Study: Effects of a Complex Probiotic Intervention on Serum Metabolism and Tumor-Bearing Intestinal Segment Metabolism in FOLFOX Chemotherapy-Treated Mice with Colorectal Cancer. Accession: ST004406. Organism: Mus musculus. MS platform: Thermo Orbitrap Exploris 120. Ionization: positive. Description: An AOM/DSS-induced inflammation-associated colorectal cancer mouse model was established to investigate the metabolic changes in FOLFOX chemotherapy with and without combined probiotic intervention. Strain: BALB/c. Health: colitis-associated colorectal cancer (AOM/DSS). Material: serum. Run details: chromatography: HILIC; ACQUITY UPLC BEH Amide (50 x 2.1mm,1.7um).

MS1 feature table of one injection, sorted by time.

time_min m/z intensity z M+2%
3.26 118.069 6.5e4 - -
3.26 102.055 6.3e4 - -
3.27 144.085 1.5e5 - -
3.27 190.097 1.0e5 - -
3.29 98.058 2.1e6 - -
3.29 684.924 1.9e6 - -
3.29 344.984 5.9e5 - -
3.30 93.669 2.7e6 - -
3.30 1096.452 1.4e6 - -
3.30 284.972 1.3e6 - -
3.30 294.964 1.1e6 - -
3.30 474.000 8.3e5 - -
3.30 448.978 6.7e5 - -
3.30 135.003 4.9e5 - -
3.31 1002.468 2.3e6 - -
3.31 498.968 1.1e6 - -
3.31 707.988 1.0e6 - -
3.31 664.998 9.7e5 - -
3.31 146.019 8.7e5 - -
3.31 747.001 8.1e5 - -
3.31 829.004 7.0e5 - -
3.33 1171.536 2.2e6 2 -
3.33 111.892 2.0e6 - -
3.33 75.558 1.7e6 - -
3.33 84.669 1.5e6 - -
3.33 584.983 1.3e6 - -
3.33 597.511 1.2e6 - -
3.33 85.889 1.2e6 - -
3.33 93.781 1.1e6 - -
3.33 543.981 1.1e6 - -
3.33 80.002 9.8e5 - -
3.33 254.983 9.7e5 - -
3.33 90.445 9.7e5 - -
3.33 95.000 9.3e5 - -
3.33 121.004 9.2e5 - -
3.33 830.993 8.8e5 - -
3.33 102.892 6.1e5 - -
3.33 530.981 6.0e5 - -
3.33 76.833 5.8e5 - -
3.33 366.976 5.6e5 - -
3.33 104.112 5.5e5 - -
3.33 114.555 5.4e5 - -
3.33 100.887 5.2e5 - -
3.33 87.332 5.1e5 - -
3.34 1113.491 2.6e6 2 -
3.34 96.332 2.3e6 - -
3.34 72.222 1.8e6 - -
3.34 1125.474 1.7e6 - -
3.34 76.777 1.6e6 - -
3.34 81.333 1.5e6 - -
3.34 105.443 1.3e6 - -
3.34 582.995 1.2e6 - -
3.34 500.991 1.0e6 - -
3.34 418.988 1.0e6 - -
3.35 104.988 2.4e6 - -
3.35 1084.471 1.9e6 - -
3.35 1154.494 1.8e6 2 -
3.35 106.996 1.4e6 - -
3.35 554.999 1.0e6 - -
3.35 299.009 5.5e5 - -
3.35 228.022 5.3e5 - -
3.35 78.220 5.2e5 - -
3.36 592.452 2.5e6 2 -
3.36 1095.950 2.5e6 - -
3.36 662.975 2.1e6 - -
3.36 973.447 2.1e6 2 -
3.36 1055.450 1.6e6 2 -
3.36 824.970 1.6e6 - -
3.36 1177.952 1.5e6 - -
3.36 906.974 8.3e5 - -
3.36 271.973 5.7e5 - -
3.36 517.987 5.7e5 - -
3.36 98.994 4.9e5 - -
3.37 984.926 2.7e6 2 -
3.37 510.449 2.6e6 - -
3.37 1025.927 2.5e6 - -
3.37 727.438 2.4e6 2 -
3.37 850.442 2.4e6 - -
3.37 891.443 2.4e6 2 -
3.37 551.451 2.3e6 2 -
3.37 1160.913 2.1e6 - -
3.37 932.445 2.0e6 - -
3.37 768.439 1.7e6 2 -
3.37 862.422 1.7e6 - -
3.37 1066.929 1.7e6 - -
3.37 1107.930 1.6e6 - -
3.37 974.922 1.6e6 - -
3.37 1049.889 1.5e6 - -
3.37 903.424 1.3e6 - -
3.37 944.426 1.3e6 - -
3.37 952.940 1.2e6 - -
3.37 1026.429 1.1e6 - -
3.37 1067.430 1.0e6 - -
3.37 481.428 9.7e5 - -
3.37 71.660 9.4e5 - -
3.37 469.447 9.2e5 - -
3.37 80.771 9.2e5 - -
3.37 89.883 8.8e5 - -
3.37 1079.411 8.7e5 - -
3.38 540.948 2.7e6 1 -
3.38 709.895 2.7e6 1 -
3.38 996.907 2.6e6 - -
3.38 955.904 2.4e6 - -
3.38 684.925 2.3e6 - -
3.38 645.434 2.2e6 - -
3.38 873.901 2.2e6 1 -
3.38 739.418 1.8e6 - -
3.38 780.420 1.8e6 - -
3.38 926.884 1.7e6 - -
3.38 458.945 1.7e6 - -
3.38 967.885 1.7e6 - -
3.38 698.416 1.6e6 - -
3.38 721.876 1.6e6 - -
3.38 885.882 1.6e6 - -
3.38 821.420 1.5e6 - -
3.38 803.879 1.4e6 - -
3.38 563.431 1.4e6 - -
3.38 604.433 1.4e6 - -
3.38 1102.870 1.4e6 - -
3.38 870.939 1.4e6 - -
3.38 657.415 1.3e6 - -
3.38 766.929 1.3e6 - -
3.38 616.413 1.2e6 - -
3.38 522.430 1.2e6 - -
3.38 788.933 1.0e6 - -
3.38 892.923 1.0e6 - -
3.38 669.395 1.0e6 2 -
3.38 833.402 1.0e6 2 -
3.38 575.412 1.0e6 - -
3.38 897.863 8.7e5 - -
3.38 518.966 8.5e5 - -
3.38 976.902 7.7e5 - -
3.38 916.881 5.9e5 - -
3.38 1038.905 5.4e5 - -
3.39 646.911 2.7e6 - -
3.39 144.985 2.6e6 - -
3.39 545.889 2.0e6 - -
3.39 680.874 1.9e6 - -
3.39 692.855 1.8e6 - -
3.39 639.873 1.8e6 - -
3.39 598.871 1.7e6 - -
3.39 856.861 1.7e6 - -
3.39 762.877 1.7e6 - -
3.39 651.853 1.5e6 - -
3.39 321.986 1.5e6 - -
3.39 774.858 1.4e6 - -
3.39 462.031 1.4e6 - -
3.39 463.886 1.3e6 - -
3.39 564.909 1.3e6 - -
3.39 938.864 1.2e6 - -
3.39 815.859 1.2e6 - -
3.39 812.896 1.2e6 - -
3.39 376.942 1.1e6 - -
3.39 516.868 1.1e6 - -
3.39 451.906 1.1e6 - -
3.39 834.877 1.1e6 - -
3.39 730.893 1.1e6 - -
3.39 403.988 1.0e6 - -
3.39 624.929 9.9e5 - -
3.39 706.931 9.0e5 - -
3.39 752.874 8.3e5 - -
3.39 894.900 8.2e5 - -
3.39 459.922 7.8e5 - -
3.39 542.927 7.1e5 - -
3.39 896.880 6.8e5 - -
3.39 918.861 4.1e5 - -
3.40 610.852 2.0e6 - -
3.40 210.956 1.7e6 - -
3.40 557.870 1.3e6 - -
3.40 663.834 1.2e6 - -
3.40 626.883 1.1e6 - -
3.40 648.891 9.9e5 - -
3.40 216.022 9.6e5 - -
3.40 652.845 9.4e5 - -
3.40 569.851 8.8e5 - -
3.40 670.872 8.0e5 - -
3.40 708.882 6.0e5 - -
3.40 361.979 4.5e5 - -
3.40 540.830 4.5e5 - -
3.40 107.967 4.0e5 - -
3.40 626.911 3.5e5 - -
3.40 754.855 3.5e5 - -
3.41 364.008 1.7e6 - -
3.41 216.033 1.2e6 - -
3.41 321.997 1.1e6 - -
3.41 282.005 9.4e5 - -
3.41 387.969 7.5e5 - -
3.41 487.847 6.5e5 - -
3.41 687.798 5.2e5 - -
3.41 623.823 5.1e5 - -
3.41 566.888 5.1e5 - -
3.41 612.832 4.8e5 - -
3.41 884.787 4.4e5 - -
3.41 732.878 3.9e5 - -
3.41 665.817 3.8e5 - -
3.41 650.873 3.2e5 - -
3.41 345.947 3.1e5 - -
3.41 778.817 2.5e5 - -
3.42 528.849 1.7e6 - -
3.42 90.055 1.5e6 - -
3.42 544.881 1.4e6 - -
3.42 265.111 1.4e6 - -
3.42 400.903 1.2e6 - -
3.42 76.076 1.1e6 - -
3.42 99.055 1.0e6 - -
3.42 130.097 9.6e5 - -
3.42 541.819 8.6e5 - -
3.42 954.686 7.3e5 - -
3.42 634.815 7.1e5 - -
3.42 588.870 6.7e5 - -
3.42 605.792 5.9e5 - -
3.42 932.704 5.5e5 - -
3.42 466.841 5.4e5 - -
3.42 102.091 5.4e5 - -
3.42 506.868 5.3e5 - -
3.42 590.850 5.0e5 - -
3.42 499.828 4.9e5 - -
3.42 802.780 4.5e5 - -
3.42 908.743 4.5e5 - -
3.42 656.801 4.4e5 - -
3.42 484.885 4.3e5 - -
3.42 583.810 4.2e5 - -
3.42 672.852 4.2e5 - -
3.42 824.761 4.0e5 - -
3.42 740.780 4.0e5 - -
3.42 625.803 3.9e5 - -
3.42 144.927 3.9e5 - -
3.42 667.793 3.8e5 - -
3.42 674.835 3.5e5 - -
3.42 758.813 3.5e5 - -
3.42 707.809 3.4e5 - -
3.42 910.722 3.1e5 - -
3.42 594.801 2.9e5 - -
3.42 729.791 2.9e5 - -
3.42 561.829 2.8e5 - -
3.42 568.868 2.7e5 - -
3.42 815.747 2.5e5 - -
3.42 813.774 2.3e5 - -
3.42 329.007 1.7e5 - -
3.42 902.817 1.6e5 - -
3.44 462.878 1.8e6 - -
3.44 552.810 1.4e6 - -
3.44 530.829 1.1e6 - -
3.44 614.811 1.0e6 1 -
3.44 318.900 9.4e5 - -
3.44 568.842 8.0e5 - -
3.44 120.102 7.7e5 - -
3.44 822.790 6.8e5 - -
3.44 126.103 5.8e5 - -
3.44 262.981 5.5e5 - -
3.44 718.798 4.8e5 - -
3.44 804.758 4.7e5 - -
3.44 780.801 3.6e5 - -
3.44 826.739 3.4e5 - -
3.44 696.815 3.2e5 - -
3.44 866.759 3.0e5 - -
3.44 771.783 3.0e5 - -
3.44 208.938 2.7e5 - -
3.44 650.842 2.6e5 - -
3.44 252.928 2.6e5 - -
3.44 462.903 2.6e5 - -
3.44 603.820 2.5e5 - -
3.44 751.775 2.3e5 - -
3.44 897.757 2.1e5 - -
3.44 296.918 2.1e5 - -
3.44 742.756 1.8e5 - -
3.44 756.839 1.7e5 - -
3.44 1034.721 1.6e5 - -
3.44 674.804 1.6e5 - -
3.44 247.004 1.6e5 - -
3.44 926.782 1.5e5 - -
3.44 253.924 1.5e5 - -
3.45 424.864 1.5e6 - -
3.45 486.839 1.4e6 - -
3.45 592.829 1.1e6 1 -
3.45 676.810 1.1e6 - -
3.45 654.829 1.1e6 1 -
3.45 570.846 9.8e5 - -
3.45 508.846 9.7e5 - -
3.45 698.795 9.1e5 1 -
3.45 176.128 8.9e5 - -
3.45 402.882 8.7e5 - -
3.45 486.864 7.4e5 - -
3.45 636.793 6.9e5 - -
3.45 782.775 6.6e5 1 -
3.45 632.847 5.5e5 - -
3.45 658.775 5.5e5 - -
3.45 760.792 5.3e5 - -
3.45 844.775 4.2e5 - -
3.45 720.775 4.2e5 - -
3.45 358.893 3.5e5 - -
3.45 548.865 3.5e5 - -
3.45 125.021 3.5e5 - -
3.45 266.097 3.4e5 - -
3.45 1052.759 3.3e5 - -
3.45 592.803 3.3e5 - -
3.45 864.785 3.0e5 - -
3.45 1012.740 2.8e5 - -
3.45 950.740 2.7e5 - -
3.45 948.768 2.6e5 - -
3.45 791.793 2.5e5 - -
3.45 833.784 2.4e5 - -
3.45 1096.723 2.2e5 - -
3.45 630.868 2.1e5 - -
3.45 769.812 2.1e5 - -
3.45 917.767 2.1e5 2 -
3.45 526.883 1.9e5 - -
3.45 855.766 1.8e5 - -
3.45 1085.732 1.8e5 - -
3.45 441.891 1.7e5 - -
3.45 853.792 1.6e5 - -
3.45 1127.723 1.5e5 - -
3.45 939.746 1.5e5 - -
3.45 1001.750 1.5e5 2 -
3.45 727.821 1.4e5 - -
3.45 1118.703 1.3e5 - -
3.45 1116.732 1.3e5 - -
3.45 907.275 1.3e5 2 -
3.45 1050.779 1.3e5 - -
3.45 981.740 1.1e5 - -
3.45 261.131 1.1e5 - -
3.45 979.767 1.0e5 - -
3.45 1138.713 1.0e5 - -
3.45 198.149 9.2e4 - -
3.46 163.109 7.4e5 - -
3.46 906.774 7.0e5 1 -
3.46 103.039 6.5e5 - -
3.46 738.811 5.6e5 - -
3.46 319.895 4.9e5 - -
3.46 990.759 4.7e5 1 -
3.46 118.061 4.3e5 - -
3.46 800.808 4.1e5 - -
3.46 928.755 4.1e5 1 -
3.46 968.777 3.5e5 1 -
3.46 1074.741 3.5e5 1 -
3.46 1136.743 3.2e5 - -
3.46 749.802 3.0e5 - -
3.46 875.775 2.8e5 - -
3.46 895.785 2.4e5 - -
3.46 1158.725 2.2e5 - -
3.46 959.758 2.2e5 - -
3.46 937.777 2.0e5 - -
3.46 290.884 1.9e5 - -
3.46 1043.740 1.6e5 - -
3.46 531.824 1.6e5 - -
3.46 465.852 1.6e5 - -
3.46 1023.730 1.5e5 - -
3.46 302.974 1.4e5 - -
3.46 885.789 1.4e5 - -
3.46 85.028 1.4e5 - -
3.46 717.826 1.3e5 - -
3.46 1054.731 1.2e5 - -
3.46 1033.248 1.2e5 - -
3.46 314.903 1.2e5 - -
3.46 1134.766 1.1e5 - -
3.46 160.133 1.1e5 - -
3.47 359.888 3.6e5 - -
3.47 425.859 3.0e5 - -
3.47 356.856 1.6e5 - -
3.47 823.791 1.2e5 - -
3.47 305.157 1.0e5 - -
3.47 686.201 9.0e4 - -
3.47 509.842 9.0e4 - -
3.47 571.816 6.4e4 - -
3.48 203.139 3.2e5 - -
3.48 250.892 1.5e5 - -
3.49 275.277 8.1e4 - -
3.49 526.431 7.6e4 - -
3.49 758.222 5.8e4 - -
3.49 206.117 5.1e4 - -
3.50 173.071 1.6e5 - -
3.50 198.124 1.3e5 - -
3.50 125.082 1.2e5 - -
3.50 147.090 1.0e5 - -
3.50 123.055 1.0e5 - -
3.50 290.269 7.8e4 - -
3.50 188.128 6.5e4 - -
3.50 173.078 6.3e4 - -
3.50 133.074 4.6e4 - -
3.51 144.102 1.8e6 - -
3.51 288.075 1.5e6 - -
3.51 99.055 1.1e6 1 -
3.51 310.057 8.4e5 - -
3.51 332.039 5.3e5 - -
3.51 270.064 3.4e5 - -
3.51 204.123 3.1e5 - -
3.51 330.191 1.9e5 - -
3.51 344.207 1.4e5 - -
3.51 273.181 1.3e5 - -
3.51 255.098 1.3e5 - -
3.51 203.053 1.2e5 - -
3.51 173.128 5.9e4 - -
3.51 142.035 5.0e4 - -
3.51 224.128 4.9e4 - -
3.53 70.065 2.7e5 - -
3.53 143.082 2.0e5 - -
3.53 197.090 1.6e5 - -
3.53 127.098 1.4e5 - -
3.53 261.144 1.3e5 - -
3.53 75.055 1.3e5 - -
